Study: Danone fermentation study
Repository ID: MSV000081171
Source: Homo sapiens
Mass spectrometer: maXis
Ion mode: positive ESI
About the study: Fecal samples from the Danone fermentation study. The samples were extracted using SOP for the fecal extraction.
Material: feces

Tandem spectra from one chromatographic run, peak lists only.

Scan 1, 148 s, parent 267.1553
TOP (>70%): [267.1558]
LOW (<10%): [251.2276 / 250.1525 / 250.0842 / 249.9293 / 249.1356 / 248.1743 / 234.0524 / 233.1602 / 227.0189 / 221.0990 / 206.0589 / 198.0638 / 196.9194 / 189.0565 / 181.1297 / 177.0576 / 169.0984 / 165.1257 / 165.0243 / 159.0850 / 153.1306 / 143.0811 / 133.0900 / 125.0436 / 120.0891 / 112.9890 / 111.0438]

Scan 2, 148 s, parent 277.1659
TOP (>70%): [277.1650]
HIGH (30-70%): [120.0782 / 107.0479]
MID (10-30%): [187.0372 / 131.1274 / 114.0995]
LOW (<10%): [261.1175 / 258.1714 / 257.0660 / 249.1013 / 248.1387 / 241.1348 / 236.0967 / 230.0686 / 225.0983 / 202.1039 / 186.0297 / 178.0815 / 171.1250 / 165.0612 / 160.0789 / 159.0619 / 159.0468 / 157.1067 / 151.0883 / 145.0660 / 137.0945 / 131.0462]

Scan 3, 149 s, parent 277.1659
TOP (>70%): [277.1665]
MID (10-30%): [131.1281]
LOW (<10%): [268.1622 / 266.0866 / 265.0854 / 259.1174 / 258.1740 / 258.1074 / 248.1382 / 219.0817 / 216.1205 / 212.0976 / 198.1073 / 187.0394 / 171.1241 / 160.0502 / 159.0450 / 151.0853 / 145.0647 / 132.1289 / 131.0512 / 123.1175 / 120.0784 / 118.0729 / 114.1007 / 107.0487 / 97.0733 / 86.0994]

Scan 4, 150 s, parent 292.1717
TOP (>70%): [292.1717]
MID (10-30%): [131.1278]
LOW (<10%): [289.1214 / 287.1131 / 284.1558 / 283.1678 / 277.0827 / 267.1014 / 263.1475 / 263.0685 / 235.0719 / 233.1223 / 227.1100 / 218.0492 / 217.0498 / 216.0642 / 213.1114 / 207.0668 / 197.0863 / 189.0545 / 186.0330 / 181.0615 / 166.0928 / 161.0571 / 157.1089 / 114.1010 / 107.0484 / 97.0773]

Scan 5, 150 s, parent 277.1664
TOP (>70%): [277.1670]
HIGH (30-70%): [131.1288]
MID (10-30%): [187.0378 / 107.0469 / 86.0938]
LOW (<10%): [268.1536 / 255.1627 / 249.0716 / 248.1492 / 247.0739 / 231.0557 / 214.9428 / 197.0125 / 189.1085 / 184.1386 / 178.9990 / 171.1201 / 166.0800 / 160.0469 / 158.9126 / 155.0614 / 148.0746 / 136.8343 / 131.0793 / 129.0399 / 120.0738 / 110.0596 / 108.0525]

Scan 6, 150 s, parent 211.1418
TOP (>70%): [211.1437 / 193.1330]
HIGH (30-70%): [151.1231 / 149.0593]
MID (10-30%): [194.1333 / 150.0618 / 105.0350]
LOW (<10%): [209.1105 / 205.0421 / 197.0147 / 195.1378 / 193.0811 / 178.9991 / 177.0457 / 167.0972 / 163.0308 / 148.1199 / 147.1144 / 141.0530 / 140.1110 / 140.0917 / 137.0363 / 135.0604 / 133.0670 / 113.0149 / 110.1037 / 108.0402 / 95.0480]

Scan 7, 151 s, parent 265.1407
TOP (>70%): [265.1380]
HIGH (30-70%): [207.1001]
MID (10-30%): [241.0701 / 215.0246 / 195.0502 / 179.0013 / 105.0309]
LOW (<10%): [256.0822 / 248.1239 / 238.9274 / 235.0785 / 217.8633 / 213.9655 / 204.0673 / 197.0135 / 191.0795 / 186.7888 / 163.0751 / 152.0588 / 151.0691 / 143.1006 / 141.0621 / 135.0757 / 133.1009 / 128.9654 / 125.0938 / 119.0513 / 99.0426]

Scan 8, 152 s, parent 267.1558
TOP (>70%): [267.1553]
MID (10-30%): [249.1142]
LOW (<10%): [259.1218 / 250.1144 / 246.1257 / 243.0736 / 239.0747 / 231.1460 / 225.0926 / 221.2074 / 221.1201 / 221.0748 / 219.0105 / 209.1054 / 203.1189 / 203.0698 / 201.9322 / 187.0735 / 186.1334 / 179.0672 / 176.9144 / 161.0569 / 153.0665 / 149.0424 / 131.0829 / 107.0821 / 96.0468 / 86.0955]

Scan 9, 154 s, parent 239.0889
TOP (>70%): [239.0867]
MID (10-30%): [220.1327 / 163.0724 / 105.0326]
LOW (<10%): [235.0866 / 222.0817 / 221.0993 / 215.9480 / 215.1364 / 197.0108 / 196.0360 / 187.2309 / 182.0770 / 181.1075 / 178.0772 / 177.1256 / 169.0895 / 164.0775 / 153.0500 / 152.1044 / 151.0610 / 140.0679 / 137.0589 / 135.1015 / 128.0293 / 123.1177 / 107.0551 / 95.0843]

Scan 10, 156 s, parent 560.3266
TOP (>70%): [560.3270 / 543.2993]
HIGH (30-70%): [544.3060 / 133.0845 / 89.0587]
MID (10-30%): [181.0489 / 177.1113 / 155.0669 / 87.0415]
LOW (<10%): [558.3201 / 545.2892 / 541.2536 / 499.2793 / 455.2493 / 343.1118 / 324.1348 / 287.1532 / 283.1687 / 269.1304 / 217.1045 / 195.1124 / 151.0959 / 149.0641 / 137.0596 / 134.0863 / 131.0691 / 111.0404 / 90.0623]

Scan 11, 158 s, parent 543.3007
TOP (>70%): [543.3041]
HIGH (30-70%): [403.0943 / 337.1044 / 133.0842]
MID (10-30%): [541.2643 / 541.1884 / 507.4959 / 385.0863 / 349.1833 / 305.1596 / 155.0695 / 89.0576]
LOW (<10%): [540.1946 / 526.4905 / 500.6926 / 351.1951 / 338.1046 / 331.1792 / 295.0321 / 283.1398 / 281.1049 / 267.1274 / 243.1212 / 181.0524 / 177.1142 / 126.0889 / 111.0414 / 85.0259]

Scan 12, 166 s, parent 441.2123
TOP (>70%): [441.2134]
HIGH (30-70%): [225.0912]
MID (10-30%): [439.2000 / 267.1011 / 157.1086]
LOW (<10%): [439.1553 / 438.9883 / 411.7253 / 402.0195 / 401.1996 / 354.1203 / 303.1558 / 297.0516 / 285.1140 / 284.1115 / 254.9410 / 252.2088 / 249.1409 / 241.0815 / 226.0940 / 189.9922 / 189.0362 / 156.1614 / 147.0449 / 131.1253 / 131.0008 / 98.0602 / 86.0906]

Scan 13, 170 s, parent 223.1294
TOP (>70%): [223.1306]
LOW (<10%): [213.9877 / 211.0629 / 208.0312 / 207.0368 / 201.0608 / 200.0012 / 181.1299 / 171.0503 / 166.0719 / 164.0697 / 163.0207 / 160.0768 / 151.1022 / 151.0682 / 149.0674 / 149.0458 / 144.0901 / 142.0705 / 136.1156 / 127.0744 / 123.1152 / 121.0632 / 115.0747 / 110.0680 / 105.0357 / 84.0792 / 83.0836]

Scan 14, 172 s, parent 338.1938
TOP (>70%): [89.0579]
HIGH (30-70%): [133.0851]
MID (10-30%): [321.1545 / 305.1600 / 261.1345 / 241.1378 / 239.1517 / 219.1264 / 217.1033 / 210.1141 / 196.0916 / 166.0737 / 144.0784 / 131.0673 / 122.0646 / 87.0441]
LOW (<10%): [329.1780 / 292.2420 / 284.0804 / 207.0530 / 193.0952 / 185.1114 / 177.1103 / 154.0975 / 152.0657 / 134.0856 / 111.0417 / 99.0421]

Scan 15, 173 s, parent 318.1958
TOP (>70%): [89.0583]
HIGH (30-70%): [177.1132 / 167.0321 / 150.0615 / 149.0600 / 146.0925 / 133.0843 / 102.0669]
MID (10-30%): [301.1546 / 297.1013 / 257.1638 / 221.1401 / 206.0752 / 196.0973 / 195.1005 / 168.1036 / 165.0476 / 151.0660 / 147.0442 / 134.0931 / 124.0752 / 80.0542]
LOW (<10%): [298.1188 / 199.1061 / 186.0913 / 175.0915 / 105.0385 / 103.0565]

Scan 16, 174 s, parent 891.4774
TOP (>70%): [891.4767]
LOW (<10%): [887.5159 / 743.2302 / 676.4216 / 610.5935 / 608.7318 / 579.2466 / 578.2288 / 577.2266 / 577.1968 / 556.1929 / 527.6494 / 506.5509 / 479.2358 / 447.2137 / 431.0470 / 313.1916 / 273.1684 / 257.1083 / 243.0600 / 217.0528 / 211.1018 / 199.0987 / 196.0968 / 140.0690 / 133.0879 / 109.0635 / 89.0757]

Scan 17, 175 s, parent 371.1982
TOP (>70%): [89.0583]
HIGH (30-70%): [133.0832]
MID (10-30%): [350.1882 / 348.1446 / 305.1594 / 274.1360 / 252.1175 / 241.1377 / 236.1373 / 230.1114 / 208.1029 / 198.1127 / 188.1095 / 186.0883 / 129.0524 / 126.0926 / 111.0412 / 87.0441]
LOW (<10%): [369.2281 / 353.1946 / 349.1883 / 347.1642 / 337.1713 / 245.1519 / 232.1043 / 196.0981 / 177.1131 / 166.0908]

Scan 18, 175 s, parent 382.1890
TOP (>70%): [382.1901]
LOW (<10%): [380.2271 / 380.1902 / 379.6827 / 371.6959 / 362.1467 / 347.1724 / 347.1179 / 345.1285 / 332.1799 / 310.0853 / 274.1446 / 273.9231 / 248.1391 / 233.0653 / 208.0627 / 205.0388 / 203.1147 / 196.0920 / 167.0688 / 151.0357 / 137.0968 / 133.0847 / 129.0586 / 111.0424 / 99.0424 / 95.0467 / 89.0584]

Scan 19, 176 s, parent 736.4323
TOP (>70%): [736.4332]
MID (10-30%): [719.4053 / 177.1122 / 155.0720 / 133.0848 / 89.0583]
LOW (<10%): [720.4166 / 675.3693 / 667.2628 / 573.1733 / 546.8586 / 457.1987 / 355.0886 / 327.2039 / 287.1452 / 283.1674 / 269.0708 / 261.1365 / 257.0779 / 221.1360 / 173.0807 / 167.0705 / 137.0575 / 129.0540 / 125.0643 / 99.0427 / 95.0487 / 87.0419]

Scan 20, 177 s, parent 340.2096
TOP (>70%): [133.0847 / 89.0579]
HIGH (30-70%): [338.1061]
MID (10-30%): [177.1112 / 163.0726 / 155.0984 / 124.0794 / 102.0675 / 87.0421 / 80.0526]
LOW (<10%): [338.2451 / 277.1454 / 246.0799 / 221.1415 / 200.1246 / 199.1216 / 198.0875 / 195.1281 / 178.1035 / 168.1047 / 164.1055 / 151.0971 / 146.0911 / 131.0683 / 121.0441 / 111.0744 / 105.0318 / 90.0624]

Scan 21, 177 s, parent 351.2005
TOP (>70%): [133.0851 / 89.0582]
HIGH (30-70%): [310.0879 / 177.1081 / 166.0875 / 144.0757]
MID (10-30%): [349.1688 / 316.1789 / 288.1377 / 283.1724 / 210.1146 / 195.1123 / 188.1012 / 186.0908 / 181.0963 / 161.0969 / 134.0849 / 87.0429 / 80.0574]
LOW (<10%): [349.2163 / 334.1535 / 329.1207 / 291.1967 / 247.0977 / 185.0783 / 167.0922 / 163.1190 / 151.0335]

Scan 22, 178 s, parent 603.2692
TOP (>70%): [415.1628]
HIGH (30-70%): [263.0784 / 245.0697]
MID (10-30%): [416.1639 / 227.0569]
LOW (<10%): [601.3221 / 601.2754 / 512.7520 / 509.7510 / 489.1849 / 457.2111 / 433.1768 / 432.1508 / 417.1692 / 413.1286 / 337.1112 / 307.1509 / 281.0902 / 264.0838 / 246.0723 / 243.0518 / 228.0658 / 209.0476 / 194.0880 / 181.0530 / 180.1050 / 179.0365 / 143.9475]

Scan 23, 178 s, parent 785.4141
TOP (>70%): [785.4140]
LOW (<10%): [782.4623 / 781.4620 / 765.4305 / 764.4369 / 599.2552 / 445.1897 / 443.1329 / 429.1842 / 133.0848 / 89.0602]

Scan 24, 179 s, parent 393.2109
TOP (>70%): [89.0585]
HIGH (30-70%): [133.0832 / 87.0425]
MID (10-30%): [391.1908 / 382.2247 / 375.2013 / 349.1787 / 331.1739 / 327.2021 / 274.1371 / 263.1488 / 252.1266 / 217.0990 / 208.1019 / 177.1119 / 174.0889 / 166.0890 / 125.0569 / 124.0780 / 111.0420 / 99.0429 / 84.0821]
LOW (<10%): [241.1305 / 230.1208 / 229.1284 / 197.0993 / 90.0631 / 78.0388]

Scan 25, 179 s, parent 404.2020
TOP (>70%): [404.2029]
LOW (<10%): [402.6981 / 402.1947 / 402.1576 / 401.6937 / 393.7175 / 393.2127 / 375.1972 / 357.6606 / 349.1863 / 347.1682 / 331.1695 / 304.1480 / 296.1504 / 272.1476 / 261.1316 / 230.1164 / 229.0450 / 217.0306 / 212.1266 / 204.0793 / 187.0733 / 177.1074 / 173.0688 / 133.0851 / 111.0458 / 99.0416 / 89.0596]

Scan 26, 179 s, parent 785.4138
TOP (>70%): [785.4142]
LOW (<10%): [783.4608 / 783.2057 / 782.4799 / 781.4550 / 764.4390 / 730.2539 / 683.9061 / 630.3713 / 600.7149 / 599.2686 / 589.2543 / 583.0309 / 525.3547 / 483.0761 / 444.1355 / 431.0980 / 419.1040 / 389.1928 / 388.1201 / 365.1352 / 356.1792 / 309.1803 / 257.0939 / 253.9207 / 219.0815 / 133.0700 / 89.0572]

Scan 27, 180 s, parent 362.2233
TOP (>70%): [133.0857 / 89.0586]
HIGH (30-70%): [177.1114]
MID (10-30%): [221.1378 / 163.0750 / 155.0984 / 146.0943 / 124.0793 / 102.0662 / 80.0526]
LOW (<10%): [283.1755 / 265.1660 / 243.1498 / 199.1253 / 195.1240 / 178.1164 / 170.0591 / 168.1064 / 164.1050 / 164.0782 / 142.0946 / 134.0876 / 131.0694 / 117.0861 / 111.0716 / 107.0718 / 105.0320 / 87.0431]

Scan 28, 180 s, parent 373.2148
TOP (>70%): [211.1682 / 89.0580]
HIGH (30-70%): [177.1079 / 166.0894 / 144.0748 / 133.0852]
MID (10-30%): [210.1157 / 193.1562 / 188.0996 / 175.1480 / 135.1154 / 134.0870 / 109.1005 / 90.0609 / 80.0518]
LOW (<10%): [366.1842 / 283.1758 / 272.1131 / 240.1199 / 221.1355 / 212.1712 / 188.0675 / 179.1183 / 165.0559 / 137.0977 / 124.0806 / 119.0844 / 87.0401]

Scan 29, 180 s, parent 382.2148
TOP (>70%): [258.1355]
HIGH (30-70%): [382.2121]
MID (10-30%): [259.1387 / 89.0574]
LOW (<10%): [380.2416 / 373.7106 / 373.2180 / 359.1805 / 277.1004 / 260.1407 / 257.1267 / 243.1121 / 213.1397 / 211.1260 / 210.1174 / 199.1229 / 198.1142 / 197.1087 / 188.1061 / 185.1073 / 184.0991 / 183.0917 / 177.1152 / 169.0745 / 166.0894 / 153.0844 / 144.0780 / 133.0856]

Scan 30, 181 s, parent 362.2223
TOP (>70%): [133.0849 / 89.0587]
HIGH (30-70%): [177.1141 / 163.0745 / 155.1001]
MID (10-30%): [265.1635 / 206.0763 / 177.0053 / 164.0791 / 124.0806 / 102.0645 / 80.0534]
LOW (<10%): [353.1324 / 316.1161 / 283.1857 / 283.1633 / 268.0528 / 253.0782 / 227.1270 / 182.0952 / 168.1051 / 164.1090 / 163.0351 / 156.1021 / 153.0903 / 146.0986 / 122.0685 / 111.0745]

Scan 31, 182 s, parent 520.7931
TOP (>70%): [512.2821 / 133.0849 / 89.0585]
HIGH (30-70%): [512.7841]
MID (10-30%): [513.2807 / 509.7969 / 501.7928 / 501.2967 / 498.2536 / 490.2725 / 437.2350 / 415.2346 / 393.2101 / 349.1804 / 305.1555 / 287.1453 / 261.1301 / 243.1233 / 233.0689 / 217.1050 / 177.1128 / 95.0484]
LOW (<10%): [510.3170 / 503.2442 / 459.2258 / 349.6878 / 251.0778 / 195.1221]

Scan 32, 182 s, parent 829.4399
TOP (>70%): [829.4422]
LOW (<10%): [827.4868 / 827.3738 / 827.3116 / 826.4879 / 826.3452 / 825.4858 / 808.4424 / 769.9002 / 768.2848 / 698.7651 / 551.3397 / 529.2143 / 484.2848 / 423.2170 / 403.0922 / 365.1383 / 360.3845 / 343.0716 / 293.2059 / 239.1616 / 183.1178 / 182.0803 / 180.1004 / 177.1111 / 163.0389 / 133.0845 / 89.0565]

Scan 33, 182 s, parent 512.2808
TOP (>70%): [89.0581]
HIGH (30-70%): [512.2807 / 133.0846]
MID (10-30%): [510.3042 / 509.2898 / 501.2946 / 437.2468 / 393.2090 / 349.1877 / 261.1333 / 243.1224 / 239.1479 / 217.1051 / 199.1005 / 177.1101 / 151.0957 / 134.0887 / 87.0418]
LOW (<10%): [509.2453 / 501.7890 / 492.2802 / 435.2162 / 375.1944 / 305.1552 / 287.1444 / 173.0724 / 155.0694 / 137.0614]

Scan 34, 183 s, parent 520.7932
TOP (>70%): [512.2814 / 133.0851 / 89.0576]
HIGH (30-70%): [512.7820 / 501.2859 / 349.1841 / 243.1229 / 177.1109]
MID (10-30%): [513.7833 / 509.8033 / 501.7947 / 490.2735 / 481.2609 / 438.2403 / 393.2111 / 350.1855 / 331.1726 / 305.1607 / 287.1435 / 283.1496 / 261.1295 / 251.0766 / 239.1482 / 221.1369 / 217.1030 / 155.0718 / 137.0596 / 87.0419]

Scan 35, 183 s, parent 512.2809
TOP (>70%): [512.2822 / 133.0844 / 89.0579]
HIGH (30-70%): [510.2954 / 501.7961 / 501.2895 / 481.2575 / 393.2057 / 349.1772 / 287.1470 / 261.1288 / 217.1047 / 177.1100]
MID (10-30%): [510.2070 / 503.2419 / 490.2739 / 370.1332 / 331.1741 / 305.1539 / 283.1769 / 243.1256 / 241.1360 / 239.1451 / 232.1320 / 195.1241 / 155.0649 / 151.0958 / 87.0421]

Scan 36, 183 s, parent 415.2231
TOP (>70%): [89.0586]
HIGH (30-70%): [285.1658 / 177.1113 / 133.0837]
MID (10-30%): [415.2233 / 413.2123 / 405.2460 / 382.2213 / 350.1769 / 349.1793 / 347.1664 / 305.1774 / 302.1254 / 293.1557 / 275.1487 / 274.1421 / 263.1535 / 217.1768 / 166.1050 / 163.0411 / 151.0068 / 149.0607 / 147.0709 / 131.0677 / 99.0454 / 87.0423 / 83.0477 / 82.0666]

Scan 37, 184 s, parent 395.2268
TOP (>70%): [133.0851 / 89.0582]
HIGH (30-70%): [177.1130 / 166.0895]
MID (10-30%): [384.7378 / 210.1198 / 199.1237 / 188.1026 / 155.1020 / 144.0769 / 87.0427]
LOW (<10%): [393.1824 / 303.1727 / 276.1559 / 272.1388 / 263.1532 / 262.1510 / 254.1423 / 243.1498 / 239.1510 / 221.1378 / 195.1247 / 186.0914 / 178.1183 / 164.1019 / 137.0589 / 102.0589 / 80.0523]

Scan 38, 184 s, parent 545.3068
TOP (>70%): [542.2775]
HIGH (30-70%): [542.7794 / 534.7986 / 534.2963 / 133.0843 / 89.0586]
MID (10-30%): [543.7791 / 543.2808 / 393.2109 / 337.1036 / 305.1578 / 261.1306 / 217.1037 / 177.1113]
LOW (<10%): [535.2930 / 534.2526 / 375.1974 / 371.1990 / 349.1816 / 287.1471 / 251.0803 / 243.1236 / 207.0537 / 195.1243 / 173.0739 / 134.0898 / 111.0437 / 87.0419]

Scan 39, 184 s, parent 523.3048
TOP (>70%): [133.0848 / 89.0584]
HIGH (30-70%): [177.1107]
MID (10-30%): [521.2661 / 520.7656 / 520.2640 / 512.2838 / 371.2283 / 331.1745 / 327.2010 / 283.1743 / 243.1226 / 239.1491 / 199.0968 / 195.1215 / 151.0969 / 111.0438 / 87.0425]
LOW (<10%): [512.7863 / 375.1995 / 360.2091 / 287.1468 / 272.1561 / 228.1297 / 178.1148 / 155.0682 / 134.0901 / 99.0444]

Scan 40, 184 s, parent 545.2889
TOP (>70%): [545.2865]
HIGH (30-70%): [542.2774]
MID (10-30%): [543.2800 / 542.7797 / 534.7948 / 534.2966 / 133.0847 / 89.0583]
LOW (<10%): [543.7835 / 535.3083 / 521.2517 / 520.2720 / 437.2342 / 393.2054 / 375.2006 / 349.1845 / 337.1046 / 305.1574 / 261.1306 / 251.0819 / 243.1238 / 239.1439 / 233.0722 / 217.1071 / 207.0527 / 195.1218 / 177.1089 / 87.0432]

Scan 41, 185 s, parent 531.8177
TOP (>70%): [133.0841 / 89.0578]
HIGH (30-70%): [523.3069]
MID (10-30%): [523.8034 / 481.2685 / 437.2341 / 393.2057 / 349.1841 / 305.1580 / 287.1475 / 283.1770 / 243.1222 / 217.1051 / 199.0969 / 177.1102 / 111.0427 / 87.0425]
LOW (<10%): [531.8179 / 529.2659 / 501.2914 / 433.2040 / 331.1694 / 195.1217 / 173.0759 / 137.0575 / 134.0880 / 117.0887 / 113.0573]

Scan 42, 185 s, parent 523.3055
TOP (>70%): [133.0850 / 89.0586]
HIGH (30-70%): [177.1108]
MID (10-30%): [520.7637 / 520.2669 / 512.2814 / 331.1727 / 327.2018 / 287.1483 / 283.1743 / 243.1225 / 239.1479 / 199.0933 / 195.1208 / 155.0699 / 134.0879 / 87.0416]
LOW (<10%): [512.7740 / 415.2521 / 393.2154 / 375.2036 / 371.2306 / 316.1790 / 272.1582 / 221.1360 / 131.0677 / 107.0691 / 95.0470]

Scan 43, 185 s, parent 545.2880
TOP (>70%): [545.2858]
HIGH (30-70%): [542.2781]
MID (10-30%): [542.7803 / 534.2975 / 133.0853 / 89.0585]
LOW (<10%): [543.7809 / 543.2828 / 535.8099 / 535.3029 / 534.7988 / 520.2578 / 481.2648 / 437.2402 / 393.2065 / 371.2019 / 349.1839 / 337.1020 / 305.1573 / 261.1276 / 243.1225 / 239.1483 / 217.1047 / 207.0561 / 177.1119 / 173.0780 / 155.0676 / 87.0434]

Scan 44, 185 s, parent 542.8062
TOP (>70%): [534.2947 / 133.0845 / 89.0585]
HIGH (30-70%): [534.7960 / 393.2118]
MID (10-30%): [535.7971 / 535.2966 / 531.8242 / 523.8041 / 523.3028 / 520.2681 / 512.2810 / 481.2575 / 437.2301 / 349.1821 / 337.1053 / 305.1574 / 287.1494 / 261.1328 / 221.1376 / 217.1027 / 199.0977 / 177.1113 / 173.0774 / 137.0597 / 131.0694 / 90.0616 / 87.0430]

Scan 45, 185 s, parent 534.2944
TOP (>70%): [133.0852 / 89.0582]
HIGH (30-70%): [393.2112 / 243.1232 / 217.1065 / 177.1108]
MID (10-30%): [534.2986 / 523.3036 / 481.2620 / 437.2349 / 375.2016 / 349.1813 / 305.1555 / 287.1437 / 261.1312 / 239.1529 / 221.1399 / 199.0970 / 195.1233 / 175.0999 / 137.0579 / 111.0437]
LOW (<10%): [531.8181 / 414.3306 / 327.2051 / 283.1512 / 90.0633 / 87.0427]

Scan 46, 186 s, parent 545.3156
TOP (>70%): [542.2795 / 337.1046 / 133.0850 / 89.0578]
HIGH (30-70%): [542.7799 / 534.7972 / 534.2948 / 177.1130]
MID (10-30%): [543.2833 / 535.2990 / 437.2396 / 338.1066 / 331.1733 / 305.1614 / 287.1477 / 272.1533 / 261.1271 / 243.1222 / 239.1494 / 233.0746 / 221.1406 / 195.1230 / 155.0697 / 134.0884 / 87.0421]
LOW (<10%): [349.1837 / 283.1726 / 175.0942]

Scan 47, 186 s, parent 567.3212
TOP (>70%): [564.2903]
HIGH (30-70%): [564.7958 / 556.3071 / 133.0850 / 89.0580]
MID (10-30%): [565.2935 / 557.3088 / 556.8109 / 393.2081 / 349.1855 / 177.1101]
LOW (<10%): [565.7867 / 437.2396 / 419.2235 / 371.2246 / 327.1986 / 287.1492 / 283.1730 / 261.1279 / 251.0795 / 243.1197 / 239.1504 / 221.1350 / 217.1025 / 199.0920 / 195.1223 / 111.0448 / 87.0424]

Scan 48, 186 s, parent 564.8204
TOP (>70%): [556.3067]
HIGH (30-70%): [556.8131 / 133.0856 / 89.0583]
MID (10-30%): [557.3079 / 553.8309 / 545.8215 / 545.3200 / 437.2339 / 349.1844 / 305.1570 / 239.1509 / 177.1109 / 155.0717 / 87.0421]
LOW (<10%): [557.8140 / 546.3275 / 542.2787 / 481.2622 / 393.2050 / 375.1951 / 287.1440 / 283.1753 / 277.0938 / 251.0788 / 243.1226 / 207.0544 / 137.0586]

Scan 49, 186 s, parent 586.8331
TOP (>70%): [578.3229]
HIGH (30-70%): [578.8215 / 567.3295 / 393.2121 / 133.0847 / 89.0583]
MID (10-30%): [579.3309 / 576.3481 / 575.8374 / 567.8268 / 481.2655 / 437.2361 / 349.1828 / 305.1573 / 261.1333 / 243.1190 / 217.1027 / 207.0534 / 177.1107]
LOW (<10%): [584.7703 / 579.8353 / 564.7941 / 545.3221 / 375.2036 / 371.1900 / 327.1565 / 221.1374 / 175.0971]

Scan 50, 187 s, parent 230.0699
TOP (>70%): [230.0702]
HIGH (30-70%): [215.0221 / 197.0116 / 105.0322]
MID (10-30%): [179.0011 / 150.0630 / 149.0582]
LOW (<10%): [225.0621 / 220.0394 / 216.0239 / 213.1002 / 212.0980 / 208.0574 / 207.0524 / 198.0159 / 181.0372 / 180.0047 / 164.0337 / 163.0274 / 160.9906 / 151.0639 / 145.0152 / 137.0095 / 118.9985 / 106.0354 / 95.0489 / 78.0395 / 77.0366]

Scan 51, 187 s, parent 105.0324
TOP (>70%): [105.0325]
MID (10-30%): [95.0479 / 77.0369]
LOW (<10%): [78.0406]
